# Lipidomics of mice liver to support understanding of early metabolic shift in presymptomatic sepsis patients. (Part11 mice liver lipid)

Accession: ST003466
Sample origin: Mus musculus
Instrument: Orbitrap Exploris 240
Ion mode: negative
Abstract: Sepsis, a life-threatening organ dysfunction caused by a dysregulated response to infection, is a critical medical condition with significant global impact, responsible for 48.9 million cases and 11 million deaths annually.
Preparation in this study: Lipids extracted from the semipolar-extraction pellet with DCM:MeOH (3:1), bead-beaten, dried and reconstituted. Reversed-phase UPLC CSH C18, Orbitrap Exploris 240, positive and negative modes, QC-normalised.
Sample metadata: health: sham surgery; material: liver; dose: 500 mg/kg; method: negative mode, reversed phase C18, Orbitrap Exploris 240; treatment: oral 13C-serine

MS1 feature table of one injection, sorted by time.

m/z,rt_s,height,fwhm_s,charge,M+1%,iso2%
508.876,428,1.5e5,14,-,-,-
896.089,429,6.7e5,6,1,69,-
888.060,429,2.4e5,5,1,57,58
372.901,429,2.0e5,19,-,-,-
844.532,429,1.9e5,8,1,54,19
321.904,429,8.9e4,20,-,-,-
859.198,430,3.8e5,6,1,71,66
701.298,430,1.5e5,7,1,55,24
901.246,430,1.3e5,6,1,78,46
906.502,430,1.1e5,7,-,-,-
906.118,430,5.9e5,7,1,65,89
937.176,430,2.5e5,6,1,73,52
790.539,430,2.0e5,7,1,65,27
933.128,430,1.5e5,6,1,85,72
946.072,430,1.0e5,5,1,65,103
956.102,431,1.1e5,5,1,93,72
931.148,431,1.0e5,5,1,82,-
248.960,431,8.9e4,23,-,-,-
815.232,431,8.9e4,5,-,-,-
916.147,432,2.8e5,5,1,66,53
943.507,432,2.1e5,5,1,56,41
1151.480,432,1.7e5,4,1,62,47
1005.495,432,1.5e5,6,1,57,-
1167.447,432,1.4e5,4,1,47,-
1089.511,432,1.2e5,3,1,85,-
1037.494,432,1.0e5,3,1,82,-
543.224,432,9.0e4,4,-,-,-
1083.494,432,4.7e5,5,1,56,27
1021.523,432,4.0e5,5,1,64,-
973.522,432,9.0e4,4,-,-,-
863.161,433,2.3e5,5,1,72,80
969.511,433,2.1e5,5,1,72,30
999.527,433,1.3e5,5,1,69,-
1086.477,433,1.2e5,4,-,-,-
946.504,433,9.3e4,3,-,-,-
1023.502,433,9.1e4,5,-,-,-
1001.519,434,4.4e5,5,1,51,25
983.517,434,3.1e5,6,1,62,-
727.107,434,2.8e5,7,-,-,-
894.156,434,2.5e5,10,-,-,-
895.154,434,2.4e5,6,1,56,-
586.331,434,2.0e5,4,-,-,-
554.479,434,1.3e5,6,1,42,-
801.126,434,1.2e5,8,-,-,-
730.178,434,1.1e5,3,-,-,-
911.528,434,1.0e5,5,-,-,-
1092.494,434,9.8e4,5,-,-,-
883.461,434,9.0e4,3,-,-,-
223.028,434,3.7e5,12,-,-,-
231.932,434,2.7e5,16,-,-,-
728.108,434,2.3e5,5,1,55,27
421.226,434,2.1e5,12,-,-,-
595.121,434,1.5e5,10,-,-,-
802.126,434,1.4e5,5,-,-,-
985.472,434,1.3e5,5,-,-,-
1028.439,434,1.1e5,6,-,-,-
900.491,434,1.0e5,5,-,-,-
683.172,434,8.9e4,5,-,-,-
449.312,434,8.8e4,12,-,-,-
893.155,435,2.7e5,12,-,-,-
585.329,435,2.2e5,7,-,-,-
878.126,435,1.3e5,16,1,80,-
861.550,435,9.8e4,5,-,-,-
729.177,435,1.5e5,10,-,-,-
221.390,435,9.0e4,5,-,-,-
978.505,435,8.7e4,6,-,-,-
297.047,436,2.6e5,7,-,-,-
877.215,436,2.5e5,12,1,83,52
371.066,436,2.3e5,8,-,-,-
491.359,437,4.2e5,14,-,-,-
826.663,437,2.8e5,7,1,53,-
818.531,437,2.7e5,14,1,57,-
738.507,437,1.6e5,10,-,-,-
880.215,437,1.2e5,12,-,-,-
277.184,437,1.1e5,14,-,-,-
291.200,437,9.2e4,14,-,-,-
830.569,437,4.5e5,10,1,22,-
762.578,437,3.3e5,10,-,-,-
201.071,437,2.4e5,8,-,-,-
203.074,437,2.3e5,10,-,-,-
763.601,437,2.3e5,8,-,-,-
862.432,437,1.7e5,9,-,-,-
1027.232,437,1.6e5,6,1,98,-
960.538,437,1.1e5,14,-,-,-
206.643,437,9.6e4,9,-,-,-
239.060,438,3.8e5,13,-,-,-
908.438,438,1.3e5,12,-,-,-
227.496,438,1.2e5,12,-,-,-
949.439,438,1.1e5,9,-,-,-
492.362,439,1.8e5,14,-,-,-
1031.535,439,9.5e4,10,-,-,-
967.481,439,8.7e4,7,-,-,-
816.530,439,5.3e5,14,1,62,-
861.478,439,2.3e5,13,1,57,-
925.486,439,1.7e5,12,1,57,-
889.251,439,1.5e5,6,1,78,73
803.196,440,5.4e5,10,1,68,55
846.469,440,3.2e5,12,-,-,-
958.524,440,2.6e5,11,-,-,-
940.540,440,2.1e5,14,1,63,-
343.994,440,2.0e5,14,-,-,-
910.523,440,1.9e5,18,-,-,-
910.439,440,1.3e5,10,1,67,-
876.489,441,2.6e5,12,1,58,-
882.452,441,1.5e5,14,-,-,-
825.504,441,1.1e5,10,-,-,-
969.173,441,9.7e4,6,-,-,-
960.452,442,4.6e5,14,1,54,-
860.474,442,3.3e5,12,-,-,-
685.481,442,2.8e5,20,1,46,-
843.550,442,2.8e5,17,-,-,-
911.571,442,2.6e5,6,-,-,-
896.488,442,2.6e5,12,1,51,-
884.517,442,1.9e5,14,-,-,-
946.493,442,1.7e5,7,-,-,-
879.123,442,1.0e5,9,-,-,-
967.174,442,9.2e4,6,-,-,-
901.498,442,8.7e4,4,-,-,-
898.482,443,4.5e5,11,1,67,-
1024.504,443,4.1e5,10,1,58,19
878.524,443,3.5e5,12,1,55,-
847.479,443,2.0e5,16,-,-,-
1022.423,443,1.6e5,15,1,61,-
877.125,443,1.4e5,15,-,-,-
962.535,443,4.0e5,8,1,40,23
820.466,443,2.7e5,7,1,52,52
1028.440,443,1.6e5,5,1,58,-
1086.475,443,1.3e5,11,1,71,-
1154.464,443,1.1e5,4,-,-,-
978.509,443,1.1e5,7,1,51,-
944.476,443,1.0e5,3,-,-,-
1090.412,443,1.0e5,5,-,-,-
746.512,443,9.4e4,7,-,-,-
883.455,443,9.0e4,4,-,-,-
962.467,444,1.4e5,8,-,-,-
966.471,444,9.1e4,5,-,-,-
1092.493,445,1.6e5,9,1,53,-
947.496,445,9.0e4,6,1,69,-
299.002,446,5.8e5,8,-,-,-
252.997,446,2.1e5,7,-,-,-
228.960,446,2.0e5,8,-,-,-
242.943,446,1.9e5,9,-,-,-
271.007,446,1.4e5,8,-,-,-
254.957,446,1.4e5,5,-,-,-
440.889,446,1.3e5,5,-,-,-
465.246,446,1.1e5,7,-,-,-
208.977,446,1.1e5,8,-,-,-
219.845,447,2.9e5,5,-,-,-
341.049,447,2.8e5,9,-,-,-
1050.519,447,1.7e5,7,-,-,-
221.842,447,1.7e5,8,-,-,-
844.551,447,1.7e5,12,-,-,-
204.974,447,1.6e5,9,-,-,-
306.937,447,1.5e5,7,-,-,-
288.936,447,1.5e5,8,-,-,-
229.874,447,1.2e5,6,-,-,-
504.135,447,1.1e5,5,-,-,-
372.901,447,9.7e4,6,-,-,-
239.949,447,9.6e4,8,-,-,-
512.166,447,9.5e4,7,-,-,-
217.865,447,9.2e4,5,-,-,-
215.868,447,8.8e4,5,-,-,-
304.914,447,5.1e5,8,-,-,-
207.837,447,1.2e5,5,-,-,-
248.960,448,1.0e5,8,-,-,-
607.138,448,9.2e4,5,-,-,-
869.565,448,9.1e4,5,-,-,-
222.028,448,9.0e4,6,-,-,-
920.563,449,6.0e5,9,1,68,21
748.521,449,4.7e5,7,-,-,-
935.108,449,3.7e5,6,-,-,-
892.171,449,2.6e5,5,-,-,-
988.546,449,2.6e5,10,1,56,-
886.490,449,2.4e5,4,1,69,-
924.077,449,2.2e5,5,-,-,-
876.156,449,2.0e5,4,-,-,-
922.073,449,2.0e5,5,2,63,-
848.481,449,1.6e5,17,-,-,-
992.480,449,1.2e5,8,-,-,-
904.538,449,9.5e4,8,-,-,-
982.533,449,3.9e5,8,1,57,-
931.150,449,3.5e5,6,-,-,-
842.547,449,2.5e5,8,-,-,-
648.481,449,2.5e5,5,1,51,-
900.497,449,1.5e5,3,-,-,-
1048.438,449,1.4e5,6,-,-,-
1054.454,449,1.4e5,3,-,-,-
895.488,449,1.4e5,5,-,-,-
858.188,449,1.1e5,6,-,-,-
790.482,449,1.0e5,6,-,-,-
859.184,450,4.1e5,5,1,75,78
924.496,450,4.0e5,7,1,51,-
986.469,450,3.8e5,8,1,67,-
853.135,450,2.4e5,6,-,-,-
570.466,450,1.8e5,3,-,-,-
880.152,450,1.6e5,4,-,-,-
580.494,450,4.8e5,7,-,-,-
653.088,450,4.5e5,5,1,64,-
953.123,450,2.2e5,6,1,96,-
855.133,450,2.1e5,5,-,-,-
833.513,450,2.1e5,8,-,-,-
902.504,450,1.5e5,7,-,-,-
732.103,450,1.4e5,6,-,-,-
749.580,450,1.4e5,7,-,-,-
811.127,450,1.3e5,5,-,-,-
889.158,450,1.2e5,3,-,-,-
744.052,451,3.2e5,7,-,-,-
864.572,451,2.3e5,7,1,48,-
932.154,451,2.0e5,6,-,-,-
923.506,451,1.9e5,3,-,-,-
656.068,451,1.9e5,9,-,-,-
227.496,451,1.5e5,12,-,-,-
521.084,451,1.4e5,5,-,-,-
990.479,451,1.3e5,4,-,-,-
894.158,452,3.8e5,7,1,73,-
671.099,452,3.5e5,7,1,65,35
744.227,452,3.1e5,5,-,-,-
744.208,452,2.7e5,3,-,-,-
657.066,452,1.9e5,6,-,-,-
749.525,452,1.6e5,8,-,-,-
984.530,452,1.5e5,18,-,-,-
950.495,452,4.0e5,11,-,-,-
893.160,452,3.3e5,8,-,-,-
377.272,452,1.8e5,10,-,-,-
655.068,453,4.1e5,7,-,-,-
581.497,453,1.8e5,5,-,-,-
955.123,454,1.8e5,7,-,-,-
807.194,454,4.9e5,7,1,46,-
203.074,454,3.9e5,12,-,-,-
744.562,454,3.0e5,9,1,74,-
878.216,454,2.0e5,12,-,-,-
940.540,454,1.8e5,5,-,-,-
965.539,454,1.6e5,12,-,-,-
948.491,454,1.4e5,11,-,-,-
794.531,455,5.8e5,13,1,43,-
685.151,455,4.2e5,8,-,-,-
742.540,455,2.7e5,10,-,-,-
373.045,455,1.5e5,10,-,-,-
447.082,455,1.3e5,7,-,-,-
445.084,456,4.0e5,8,-,-,-
686.152,456,3.4e5,9,1,63,-
877.123,456,2.5e5,8,1,86,-
200.894,456,1.2e5,7,-,-,-
819.550,456,5.2e5,13,1,46,-
446.085,456,2.1e5,8,-,-,-
200.638,456,1.3e5,6,-,-,-
969.170,456,1.2e5,5,-,-,-
759.190,457,5.1e5,7,-,-,-
993.487,457,3.3e5,10,-,-,-
639.127,457,1.9e5,6,-,-,-
854.522,458,6.9e5,12,-,-,-
505.051,458,6.8e5,8,1,43,39
758.191,458,5.2e5,8,-,-,-
916.539,458,4.0e5,12,-,-,-
1007.534,458,2.1e5,14,1,68,-
886.518,458,5.0e5,9,1,51,29
964.535,458,3.1e5,12,-,-,-
936.538,458,3.0e5,15,-,-,-
642.107,458,3.0e5,7,-,-,-
951.497,458,1.7e5,14,1,51,-
200.643,458,1.7e5,9,-,-,-
918.541,458,1.6e5,13,-,-,-
1063.480,458,1.6e5,10,-,-,-
876.575,458,1.3e5,6,-,-,-
1017.488,458,1.3e5,10,1,82,-
565.281,458,9.6e4,7,-,-,-
757.190,459,6.2e5,8,-,-,-
641.106,459,4.3e5,5,-,-,-
878.590,459,1.7e5,11,1,66,-
989.492,459,1.4e5,16,-,-,-
855.525,460,4.2e5,12,-,-,-
607.328,460,3.1e5,17,-,-,-
643.106,460,2.2e5,8,-,-,-
760.190,460,1.7e5,9,-,-,-
836.545,460,1.5e5,9,-,-,-
968.175,460,1.2e5,9,-,-,-
795.166,460,6.8e5,8,1,64,43
860.518,460,4.5e5,12,1,48,38
1068.493,460,3.2e5,9,1,54,-
922.496,460,2.9e5,17,1,55,53
917.543,460,2.6e5,12,-,-,-
1032.530,460,1.2e5,20,-,-,-
794.168,461,6.9e5,7,-,-,-
829.193,461,4.5e5,7,1,81,49
207.976,461,3.5e5,21,-,-,-
954.507,461,2.3e5,10,1,48,-
465.247,461,1.3e5,11,-,-,-
892.084,462,3.6e5,6,1,67,96
820.188,462,3.0e5,5,1,61,51
1062.476,462,2.8e5,14,-,-,-
990.482,462,1.7e5,12,1,67,68
1016.479,462,1.4e5,12,-,-,-
944.488,462,1.2e5,7,-,-,-
1084.469,462,9.9e4,7,1,101,53
1006.523,462,2.3e5,8,-,-,-
1130.463,462,2.0e5,6,-,-,-
928.505,462,1.4e5,8,-,-,-
1136.481,462,1.1e5,7,-,-,-
346.018,463,5.0e5,22,-,-,-
208.977,463,1.2e5,19,-,-,-
204.974,464,2.5e5,12,-,-,-
228.960,464,2.1e5,17,-,-,-
688.492,464,1.4e5,7,1,50,-
252.997,465,2.9e5,18,-,-,-
254.957,465,1.2e5,18,-,-,-
341.049,465,4.0e5,16,1,14,-
271.007,465,1.7e5,17,-,-,-
862.092,466,3.4e5,7,1,72,104
219.845,466,3.2e5,14,-,-,-
221.842,466,2.3e5,9,-,-,-
852.063,466,1.5e5,6,1,64,110
512.166,466,1.4e5,14,-,-,-
261.892,466,1.2e5,7,-,-,-
313.054,466,8.6e4,11,-,-,-
212.911,467,8.8e4,7,-,-,-
786.529,468,2.1e5,7,1,52,-
229.874,468,1.8e5,12,-,-,-
1094.505,468,1.1e5,20,1,80,-
866.582,468,1.1e5,12,-,-,-
881.541,468,8.9e4,11,-,-,-
249.978,469,4.2e5,4,1,9,-
239.949,469,3.2e5,6,-,-,-
215.868,469,2.6e5,7,-,-,-
872.164,469,2.5e5,9,-,-,-
235.926,469,2.4e5,8,-,-,-
225.897,469,2.4e5,4,-,-,-
872.119,469,2.1e5,6,1,54,-
229.921,469,1.7e5,7,-,-,-
205.840,469,1.7e5,13,-,-,-
207.837,469,1.5e5,16,-,-,-
217.866,469,1.4e5,10,-,-,-
231.918,469,1.4e5,3,-,-,-
271.921,469,1.1e5,9,-,-,-
239.903,469,1.1e5,8,-,-,-
241.946,469,1.1e5,6,-,-,-
1496.069,469,8.8e4,10,1,89,-
939.160,469,8.7e4,7,1,90,84
818.547,469,3.6e5,13,-,-,-
1026.521,469,2.8e5,14,1,58,27
502.137,469,1.5e5,12,-,-,-
960.539,469,1.2e5,14,-,-,-
883.435,469,1.2e5,8,-,-,-
504.135,469,1.1e5,12,-,-,-
912.537,469,1.0e5,13,-,-,-
997.421,469,9.9e4,4,-,-,-
942.555,469,8.8e4,13,1,75,-
743.524,469,8.8e4,8,-,-,-
521.082,470,5.1e5,7,1,46,32
817.158,470,2.2e5,9,-,-,-
872.487,470,2.1e5,9,1,70,-
943.476,470,9.8e4,13,-,-,-
913.544,470,9.4e4,10,-,-,-
893.155,471,5.0e5,8,1,85,75
864.575,471,4.4e5,9,1,66,-
803.105,471,2.4e5,7,1,73,56
880.538,471,1.8e5,13,-,-,-
814.539,471,1.8e5,8,1,64,-
815.175,471,1.4e5,10,1,82,-
879.194,471,6.7e5,7,1,82,64
874.482,471,6.0e5,10,1,55,-
958.533,471,4.9e5,12,1,55,-
869.165,471,4.4e5,10,1,79,97
1478.023,471,4.3e5,6,1,91,53
863.163,471,2.9e5,7,1,76,56
1004.440,471,2.7e5,10,1,49,-
926.427,471,1.3e5,10,-,-,-
845.565,471,1.1e5,11,1,60,-
884.438,471,1.1e5,8,1,77,104
877.125,471,8.9e4,9,-,-,-
942.407,471,8.8e4,10,1,59,-
836.474,472,3.3e5,9,1,65,-
796.466,472,3.1e5,11,1,53,48
823.481,472,2.2e5,10,-,-,-
858.453,472,2.0e5,10,1,49,-
942.470,472,1.5e5,11,-,-,-
999.427,472,1.3e5,10,-,-,-
421.226,472,1.2e5,10,-,-,-
852.490,473,2.3e5,9,1,64,29
920.477,473,1.2e5,10,1,60,-
1088.490,473,1.0e5,11,-,-,-
1072.428,473,8.9e4,11,-,-,-
878.127,473,8.8e4,9,1,66,-
738.577,473,1.7e5,5,-,-,-
876.490,473,1.6e5,11,-,-,-
914.538,473,1.0e5,9,1,48,-
801.503,473,9.8e4,10,-,-,-
1067.415,473,9.2e4,11,-,-,-
880.435,473,8.9e4,10,1,80,-
998.423,474,2.5e5,10,-,-,-
306.937,474,1.3e5,18,-,-,-
890.456,474,1.3e5,11,-,-,-
864.454,474,1.0e5,12,-,-,-
927.430,475,1.0e5,9,-,-,-
1066.411,475,1.6e5,12,-,-,-
248.960,476,1.0e5,16,-,-,-
1134.398,476,9.0e4,6,1,60,-
1055.155,477,9.1e4,3,-,-,-
294.885,478,1.2e5,14,-,-,-
1045.118,479,5.4e5,13,1,47,-
1036.087,479,4.0e5,12,-,-,-
